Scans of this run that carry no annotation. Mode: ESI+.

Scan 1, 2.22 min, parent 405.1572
158.0600 = 9999
176.0705 = 8778
130.0669 = 3977
127.0343 = 3366
302.0997 = 2868
251.1061 = 1555
129.0309 = 1160
157.0961 = 1134
261.0704 = 980
160.0754 = 893
148.0432 = 885
190.0293 = 885
233.0516 = 876
361.1667 = 876
177.0701 = 773
185.0924 = 739
159.0650 = 730
117.0565 = 696
109.0760 = 627
242.0710 = 619
176.0164 = 610
159.0054 = 584
132.0504 = 532
163.0481 = 524
391.1689 = 515
198.1272 = 498
95.0612 = 490
211.1548 = 490

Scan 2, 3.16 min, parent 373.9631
243.0863 = 9999
172.0835 = 1012
212.1402 = 541
127.0356 = 452
359.1252 = 420
129.1047 = 405
201.1261 = 397
139.0819 = 393
128.0737 = 358
200.0801 = 350
216.0665 = 350

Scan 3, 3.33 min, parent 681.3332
344.1808 = 9999
279.0956 = 5761
211.1428 = 3166
251.0983 = 2790
183.1449 = 1780
226.1515 = 1716
542.2854 = 1531
233.0975 = 1250
622.0282 = 1160
136.0744 = 1133
252.1049 = 1086
681.3271 = 683
345.1794 = 620
85.0367 = 609
215.1006 = 598
247.1413 = 546
387.1495 = 514
227.1613 = 498
274.1414 = 493
510.2520 = 487
227.1090 = 461
542.7836 = 456
290.0927 = 450
618.3372 = 450
201.0849 = 429
629.3734 = 429
262.0873 = 424
315.1363 = 418

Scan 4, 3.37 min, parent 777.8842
316.1111 = 9999
387.1520 = 6259
245.0762 = 3894
288.1157 = 3715
227.0650 = 3364
133.0596 = 2383
486.2057 = 1554
388.1615 = 1093
258.1033 = 1008
201.0807 = 965
330.1241 = 956
487.1537 = 914
246.0891 = 862
244.0984 = 785
171.1051 = 751
188.0676 = 734
187.0691 = 726
369.1272 = 709
141.1021 = 691
130.0535 = 683
263.1086 = 666
270.1072 = 657
159.0757 = 649
173.1256 = 649
317.1181 = 649
262.1025 = 632
592.9753 = 623
186.0746 = 606

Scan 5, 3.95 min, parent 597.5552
221.1267 = 9999
331.1577 = 2125
249.1226 = 2112
129.1020 = 2055
222.1324 = 1753
120.0799 = 1507
226.1219 = 1149
171.1135 = 925
328.1643 = 759
574.2811 = 746
226.1544 = 716
176.1033 = 709
314.1314 = 615
181.0944 = 602
199.1048 = 587
84.0828 = 557
277.1194 = 531
250.1276 = 511
177.1040 = 509
332.1538 = 465
459.2659 = 442
304.1577 = 435
223.1321 = 415
201.1212 = 383
234.1042 = 359
502.2640 = 313
203.1193 = 302

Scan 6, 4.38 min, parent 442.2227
424.2124 = 9999
216.0682 = 6381
202.0498 = 2920
310.1068 = 1471
292.1055 = 1416
217.0770 = 1172
293.1119 = 873
396.2183 = 834
134.0988 = 810
270.0751 = 779
426.2140 = 779
425.2100 = 756
328.1173 = 716
185.1425 = 669
158.0926 = 645
199.1154 = 645
201.1130 = 614
129.0641 = 606
243.0828 = 558
230.8637 = 551
214.0994 = 543
137.0197 = 535
256.0709 = 535
298.0995 = 535
188.0372 = 527
246.1781 = 527
290.1260 = 527
340.1694 = 527

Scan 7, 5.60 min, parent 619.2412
540.0069 = 9999
148.0029 = 4797
484.2432 = 3835
502.2526 = 3798
325.1483 = 3772
520.2595 = 3711
313.1508 = 3686
202.0866 = 3650
477.9894 = 3020
558.0106 = 2971
393.9637 = 2712
475.9852 = 2663
314.1538 = 2441
395.2735 = 1948
541.0089 = 1813
315.1601 = 1319
503.2651 = 1245
184.0712 = 1221
208.9610 = 1221
301.1612 = 1196
538.2866 = 1171
415.9808 = 1135
455.9861 = 1036
316.1486 = 962
457.9750 = 962
466.2657 = 962
326.1504 = 937
391.9709 = 925

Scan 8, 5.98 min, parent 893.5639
468.3044 = 9999
469.3069 = 2954
184.0733 = 1833
104.1073 = 1369
490.2893 = 1140
491.2973 = 402
470.3041 = 359
468.2310 = 327

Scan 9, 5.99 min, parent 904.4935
490.2882 = 9999
491.2910 = 2871
431.2160 = 1897
104.1072 = 1278
492.2913 = 742
468.3022 = 611
432.2169 = 380

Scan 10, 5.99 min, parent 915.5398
490.2897 = 9999
104.1087 = 3691
491.2937 = 2566
468.3037 = 1655
431.2172 = 1242
184.0689 = 1003
491.2560 = 718
432.2194 = 687
490.2106 = 362
502.2807 = 362
260.1897 = 356
86.0922 = 346
492.2821 = 336
469.3104 = 321
450.2865 = 310

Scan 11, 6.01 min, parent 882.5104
468.3050 = 9999
469.3070 = 2013
184.0722 = 1763
104.1078 = 864
450.2948 = 385

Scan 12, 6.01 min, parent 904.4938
490.2881 = 9999
491.2905 = 2234
431.2133 = 1722
104.1066 = 1578
492.2910 = 543
432.2198 = 511
468.3044 = 328

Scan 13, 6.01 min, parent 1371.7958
957.5878 = 9999
958.5955 = 5419
490.2886 = 2125
959.6025 = 1477
491.2930 = 861
468.3074 = 570
104.1076 = 494

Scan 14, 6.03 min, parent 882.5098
468.3045 = 9999
469.3083 = 2464
184.0725 = 1803
104.1074 = 895
450.2924 = 373
470.3127 = 321

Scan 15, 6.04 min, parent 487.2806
431.2137 = 9999
104.1072 = 3923
146.9811 = 1487
285.2393 = 796

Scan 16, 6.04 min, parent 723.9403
490.2856 = 9999
104.1075 = 2734
491.2955 = 1586
431.2148 = 1531
437.1910 = 1439
468.3057 = 829
438.1940 = 620
432.2094 = 559
469.3147 = 559
492.2993 = 457
184.0812 = 432
563.2319 = 412
645.3805 = 366
269.1431 = 341
439.2024 = 341
658.2759 = 341
105.0993 = 320
427.2431 = 320
480.2725 = 310
660.1287 = 305

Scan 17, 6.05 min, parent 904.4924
490.2868 = 9999
491.2903 = 2861
431.2145 = 1839
311.2554 = 1326
104.1080 = 1307
492.2952 = 516
432.2208 = 424

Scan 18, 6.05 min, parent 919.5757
468.3054 = 9999
469.3102 = 2027
490.2921 = 1070
184.0736 = 989
104.1070 = 915
450.2976 = 465
470.3195 = 464
516.3102 = 367

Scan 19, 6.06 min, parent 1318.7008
490.2864 = 9999
491.2904 = 4018
104.1073 = 1183
516.2999 = 945
468.3073 = 835
492.2910 = 661
494.3190 = 580
469.3061 = 528
437.1799 = 522
86.0972 = 377
431.2252 = 336

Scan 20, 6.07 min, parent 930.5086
516.3044 = 9999
517.3082 = 3344
457.2361 = 1850
518.3121 = 1361
184.0739 = 1041
490.2910 = 736
458.2319 = 673
468.3101 = 473
312.2544 = 371
146.9798 = 362
491.2865 = 351
104.1031 = 337

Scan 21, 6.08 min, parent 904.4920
490.2888 = 9999
184.0724 = 7602
494.3222 = 4128
431.2097 = 3825
104.1071 = 2788
311.2516 = 2654
516.3078 = 2389
491.2872 = 2178
457.2258 = 1600
517.3049 = 1280
432.2200 = 984
312.2643 = 757
119.0864 = 710
492.3064 = 679
211.1020 = 601
431.2484 = 601
518.3148 = 578
495.3010 = 547
181.0827 = 523
350.6968 = 507
468.3138 = 507
233.1582 = 500
146.9820 = 492
687.7512 = 492
437.2029 = 484
490.2127 = 484
518.2806 = 484
316.2036 = 468

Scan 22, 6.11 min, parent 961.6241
184.0730 = 9999
494.3212 = 8827
516.3030 = 7304
468.3063 = 5903
512.3287 = 5278
104.1091 = 4038
490.2834 = 3999
961.6173 = 2229
495.3260 = 2104
469.3127 = 1819
457.2241 = 1600
517.2988 = 1343
518.3259 = 1276
491.2977 = 1114
540.2864 = 886
459.2444 = 781
534.3187 = 714
146.9843 = 705
311.2580 = 695
474.2597 = 666
255.1374 = 657
869.4079 = 657
414.2128 = 648
450.2991 = 619
476.3044 = 581
468.2546 = 552
496.3443 = 552
854.4345 = 543

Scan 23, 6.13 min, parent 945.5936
184.0726 = 9999
494.3221 = 9945
495.3254 = 2583
496.2384 = 1322
474.2555 = 593
476.3110 = 546
185.0777 = 506
496.3295 = 458
490.2908 = 394
497.2364 = 361
516.3007 = 344

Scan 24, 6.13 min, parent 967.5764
516.3037 = 9999
518.3212 = 7944
512.3353 = 2365
517.3075 = 2315
184.0738 = 1592
519.3254 = 1489
457.2342 = 1092
104.1075 = 1009
496.2424 = 821
513.3322 = 741
490.2809 = 387
474.2522 = 384
541.3249 = 334
495.3215 = 315
542.3244 = 304

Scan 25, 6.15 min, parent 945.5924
494.3215 = 9999
495.3241 = 2458
184.0726 = 1074
496.3273 = 492
104.1074 = 308

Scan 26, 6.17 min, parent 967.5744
516.3049 = 9999
517.3076 = 2641
494.3200 = 1697
104.1081 = 1599
457.2314 = 1104
518.3188 = 686
184.0737 = 542
495.3249 = 429

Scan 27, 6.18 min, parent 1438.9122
987.6461 = 9999
988.6449 = 6000
494.3188 = 1348
989.6364 = 1305
495.3332 = 494
516.3146 = 469
987.4830 = 378

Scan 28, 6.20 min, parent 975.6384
494.3222 = 9999
482.3231 = 7963
184.0722 = 7514
975.6429 = 3471
516.3034 = 3293
495.3275 = 2749
483.3255 = 2209
104.1080 = 1053
517.3092 = 751
484.3312 = 447
496.3326 = 423
185.0778 = 393
457.2262 = 381
476.3123 = 307

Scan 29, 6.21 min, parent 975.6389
494.3214 = 9999
482.3205 = 7275
184.0720 = 7245
495.3247 = 2844
975.6419 = 2282
516.3057 = 2281
483.3246 = 1886
104.1078 = 1664
185.0763 = 526
496.3328 = 500
517.3064 = 438
484.3202 = 366
476.3116 = 328

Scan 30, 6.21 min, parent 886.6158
494.3215 = 9999
495.3272 = 2474
184.0719 = 1412
104.1073 = 928
516.3049 = 499
496.3245 = 407
476.3146 = 393

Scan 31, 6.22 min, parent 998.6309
516.3021 = 9999
494.3218 = 9306
495.3232 = 3752
987.6336 = 3222
988.6338 = 2900
998.6290 = 2600
517.3045 = 2585
504.2977 = 2257
989.6497 = 1448
505.3122 = 1268
518.3118 = 994
104.1144 = 796
184.0755 = 686
506.3225 = 583
995.6603 = 576
105.1125 = 542
989.5685 = 528
508.3283 = 514
452.2622 = 494
474.2490 = 487
493.3642 = 480
986.6215 = 480
207.2102 = 453
245.1781 = 446
496.3113 = 446
457.2266 = 439
686.3338 = 411
994.4515 = 411

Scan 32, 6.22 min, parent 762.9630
516.3021 = 9999
104.1070 = 2300
517.3059 = 2268
494.3205 = 1323
457.2300 = 1027
518.3071 = 613

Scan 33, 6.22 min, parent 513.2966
457.2296 = 9999
104.1076 = 3830
146.9823 = 634
458.2346 = 599
311.2566 = 519

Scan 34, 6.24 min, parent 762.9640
516.3030 = 9999
104.1078 = 2651
517.3068 = 2573
457.2339 = 712
518.3009 = 618
494.3159 = 385
458.2292 = 374
495.3278 = 336

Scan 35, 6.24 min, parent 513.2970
457.2292 = 9999
104.1076 = 3733
146.9817 = 712
458.2313 = 643
311.2536 = 431

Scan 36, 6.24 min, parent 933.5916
494.3222 = 9999
495.3269 = 1954
184.0732 = 1393
516.3054 = 1164
104.1066 = 952
496.3324 = 480
482.3265 = 386
517.3090 = 360
185.0743 = 346

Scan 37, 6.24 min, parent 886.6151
494.3218 = 9999
516.3035 = 3960
495.3237 = 3213
104.1076 = 1853
184.0715 = 1660
517.3132 = 858
457.2309 = 590
496.3266 = 590
476.3200 = 449
497.3315 = 333

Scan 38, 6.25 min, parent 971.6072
494.3231 = 9999
495.3245 = 2734
516.3028 = 2724
184.0720 = 2253
104.1059 = 1267
482.3219 = 1178
517.3083 = 1061
457.2311 = 643
496.3265 = 504

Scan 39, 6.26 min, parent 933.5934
494.3230 = 9999
495.3268 = 4226
482.3251 = 3054
184.0739 = 1095
516.3060 = 1073
104.1060 = 768
483.3317 = 606
504.3074 = 419
496.3437 = 403

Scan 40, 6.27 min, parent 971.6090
494.3215 = 9999
482.3226 = 5537
495.3280 = 1910
184.0722 = 1510
104.1076 = 1178
516.3007 = 662
483.3248 = 550
504.3069 = 529
520.3416 = 403
480.3441 = 316

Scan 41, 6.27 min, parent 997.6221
516.3032 = 9999
504.3037 = 9189
104.1076 = 5302
494.3237 = 4848
184.0733 = 3747
482.3231 = 3620
517.3084 = 2973
505.3070 = 2614
520.3377 = 2380
997.6199 = 2009
495.3230 = 1562
445.2319 = 1017
457.2323 = 909
496.3358 = 632
521.3492 = 525
506.3099 = 493
86.0956 = 475
483.3234 = 398
458.2320 = 352
502.3203 = 321
105.1131 = 306

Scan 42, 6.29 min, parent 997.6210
482.3216 = 9999
504.3040 = 9677
184.0729 = 8222
516.3054 = 7050
520.3370 = 6699
104.1078 = 6025
494.3220 = 3527
505.3047 = 2910
517.3071 = 2447
997.6226 = 2136
445.2276 = 1753
483.3285 = 1339
521.3417 = 1294
457.2315 = 1098
495.3318 = 1000
518.3131 = 868
542.3223 = 863
446.2355 = 539
496.3303 = 507
105.1097 = 492
464.3071 = 460
506.3133 = 460
476.3120 = 351
480.3442 = 347
502.3223 = 331
185.0762 = 320
520.2724 = 302

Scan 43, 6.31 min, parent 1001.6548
184.0732 = 9999
482.3221 = 9989
520.3373 = 9057
504.3053 = 4631
1001.6605 = 3208
483.3245 = 2876
104.1072 = 2702
521.3438 = 2573
516.3044 = 1691
505.3097 = 1388
517.3049 = 936
185.0755 = 716
522.3436 = 653
496.3347 = 493
998.6309 = 485
542.3213 = 455
464.3144 = 424
506.3125 = 420
484.3268 = 402
445.2274 = 397
566.3182 = 372
623.4349 = 355
502.3280 = 351
494.3315 = 348
997.6182 = 348

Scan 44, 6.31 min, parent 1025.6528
504.3037 = 9999
544.3380 = 9667
482.3237 = 8866
542.3211 = 6093
1025.6503 = 4314
184.0731 = 4025
483.3224 = 3188
545.3391 = 3103
104.1074 = 3061
1023.6445 = 2644
505.3044 = 2054
543.3204 = 1637
445.2355 = 1328
520.3373 = 1048
464.3074 = 895
566.3188 = 794
546.3360 = 727
483.2485 = 619
516.3164 = 521
496.3334 = 432
484.3293 = 417
506.3113 = 411
544.2670 = 408
494.3210 = 405
590.3402 = 405
526.3281 = 395
446.2305 = 362
558.3571 = 346

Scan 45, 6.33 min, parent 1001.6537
184.0731 = 9999
520.3363 = 8271
482.3247 = 4687
504.3029 = 3413
104.1088 = 2225
516.3054 = 2038
526.2920 = 1805
522.3461 = 1556
521.3455 = 1535
1001.6536 = 1418
483.3236 = 1226
505.3022 = 1011
478.3262 = 825
478.2922 = 809
522.2557 = 606
500.2776 = 570
185.0725 = 555
517.3054 = 537
542.3229 = 516
524.2715 = 501
385.2746 = 495
567.3300 = 489
523.2597 = 483
543.3286 = 432
998.6308 = 408
527.2886 = 399
997.6118 = 393
337.2676 = 372

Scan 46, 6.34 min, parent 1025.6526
544.3392 = 9999
184.0733 = 6362
504.3060 = 6132
482.3246 = 4255
545.3409 = 4084
104.1068 = 3230
542.3233 = 3049
505.3027 = 1988
548.2787 = 1960
1025.6427 = 1760
520.3445 = 1499
483.3275 = 1356
543.3314 = 1054
185.0721 = 1020
521.3430 = 963
500.2840 = 940
1023.6344 = 861
478.3291 = 820
566.3220 = 781
516.3004 = 763
500.3151 = 746
527.3029 = 741
478.2809 = 684
483.2477 = 644
546.3461 = 598
506.3070 = 587
585.4307 = 558
502.3013 = 467

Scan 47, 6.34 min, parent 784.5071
504.3029 = 9999
445.2309 = 7133
482.3182 = 5820
184.0742 = 5751
104.1077 = 5087
505.3113 = 3086
483.3263 = 1452
500.3052 = 1339
105.1104 = 1191
446.2308 = 1061
447.2327 = 669
502.2894 = 579
442.2331 = 493
185.0839 = 460
566.3220 = 454
100.0776 = 448
86.0988 = 403
464.3430 = 380
519.1790 = 357
146.9817 = 352
239.2606 = 352
101.1059 = 340
151.1090 = 335
615.2257 = 335
308.1315 = 329
507.3301 = 329

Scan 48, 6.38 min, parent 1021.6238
520.3373 = 9999
521.3412 = 2531
542.3190 = 2199
544.3364 = 2019
543.3265 = 809
184.0728 = 767
104.1081 = 698
545.3445 = 640
522.3401 = 454
504.3030 = 428

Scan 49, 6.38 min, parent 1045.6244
520.3365 = 9999
521.3401 = 4692
522.3437 = 1957
542.3198 = 1734
568.3384 = 1494
184.0726 = 1267
1041.6807 = 861
104.1073 = 814
544.3368 = 784
1042.6876 = 511
543.3199 = 466
545.3431 = 432
569.3452 = 407
1040.6735 = 402
523.3508 = 340

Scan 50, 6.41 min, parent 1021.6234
520.3369 = 9999
544.3370 = 5141
568.3376 = 4433
542.3180 = 4306
104.1068 = 3144
521.3396 = 2600
184.0717 = 1693
569.3381 = 1623
545.3359 = 1251
566.3191 = 1216
543.3264 = 1186
504.3021 = 666
522.3440 = 631
483.2453 = 577
570.3413 = 375

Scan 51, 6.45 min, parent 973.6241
520.3370 = 9999
184.0727 = 6718
496.3381 = 5576
518.3201 = 4709
521.3417 = 2583
497.3458 = 1440
104.1088 = 969
508.3378 = 940
519.3272 = 894
522.3431 = 534
459.2503 = 526
498.3470 = 472
466.3257 = 423
509.3420 = 361
313.2698 = 337

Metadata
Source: Mus musculus
MS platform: maXis 4G
Extract: methanol-water (7:3)
Treatment: vehicle
Material: colon
Data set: Bile acids gavage experiment
